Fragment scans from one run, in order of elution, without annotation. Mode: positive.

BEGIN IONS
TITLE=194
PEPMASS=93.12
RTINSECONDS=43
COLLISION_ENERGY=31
57.12 7
75.20 100
END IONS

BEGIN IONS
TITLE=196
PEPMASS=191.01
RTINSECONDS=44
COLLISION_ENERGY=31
75.15 4
93.15 100
99.01 7
END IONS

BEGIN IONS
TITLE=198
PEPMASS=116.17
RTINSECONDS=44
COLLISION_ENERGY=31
70.09 100
71.17 3
END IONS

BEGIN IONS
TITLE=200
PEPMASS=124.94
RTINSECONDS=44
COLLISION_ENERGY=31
55.19 4
57.25 4
58.32 4
62.24 2
67.21 4
68.13 11
69.16 8
73.22 7
75.82 7
79.11 13
80.09 7
81.11 45
81.96 16
83.02 11
84.21 18
89.08 2
95.16 3
96.21 56
97.12 93
98.34 2
106.12 44
107.11 100
108.30 8
125.13 11
END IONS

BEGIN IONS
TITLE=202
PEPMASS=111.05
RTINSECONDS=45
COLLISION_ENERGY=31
69.26 27
81.28 9
82.15 35
83.19 100
END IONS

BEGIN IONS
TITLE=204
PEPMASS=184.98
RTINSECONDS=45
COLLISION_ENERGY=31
75.18 5
93.15 100
110.16 2
139.15 3
167.08 4
END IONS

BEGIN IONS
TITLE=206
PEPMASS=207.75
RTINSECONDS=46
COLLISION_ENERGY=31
88.10 61
89.02 5
103.19 5
104.12 11
105.16 6
109.17 100
110.13 6
123.16 7
127.11 6
131.20 6
133.20 20
134.12 13
145.22 9
149.01 7
151.22 18
161.39 10
162.14 8
163.23 6
164.22 22
165.12 12
171.15 5
172.14 5
176.28 5
179.10 18
180.18 8
189.08 58
190.05 56
191.14 6
END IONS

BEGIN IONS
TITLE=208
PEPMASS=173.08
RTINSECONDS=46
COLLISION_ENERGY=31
99.00 100
155.00 2
END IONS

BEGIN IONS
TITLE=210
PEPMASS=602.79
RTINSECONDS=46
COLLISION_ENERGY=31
260.90 14
301.07 3
324.92 75
342.37 5
343.09 3
422.96 23
440.89 8
485.76 8
486.63 100
503.47 6
504.66 30
584.75 19
END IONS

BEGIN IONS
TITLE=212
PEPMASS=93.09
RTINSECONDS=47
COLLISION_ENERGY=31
57.11 9
75.09 100
END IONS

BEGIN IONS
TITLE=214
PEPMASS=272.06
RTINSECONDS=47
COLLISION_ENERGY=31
93.07 6
254.89 100
END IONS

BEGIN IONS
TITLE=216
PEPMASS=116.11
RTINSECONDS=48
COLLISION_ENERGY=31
70.08 100
END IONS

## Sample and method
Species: Rattus norvegicus
Mass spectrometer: Thermo Q Exactive Orbitrap
This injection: method: positive mode, reversed phase C18-PFP; material: brain tissue; chromatography: Reversed phase; ACE Excel 2 C18-PFP (100 x 2.1mm, 2um)
Study: Cocaine administration and withdrawal
Repository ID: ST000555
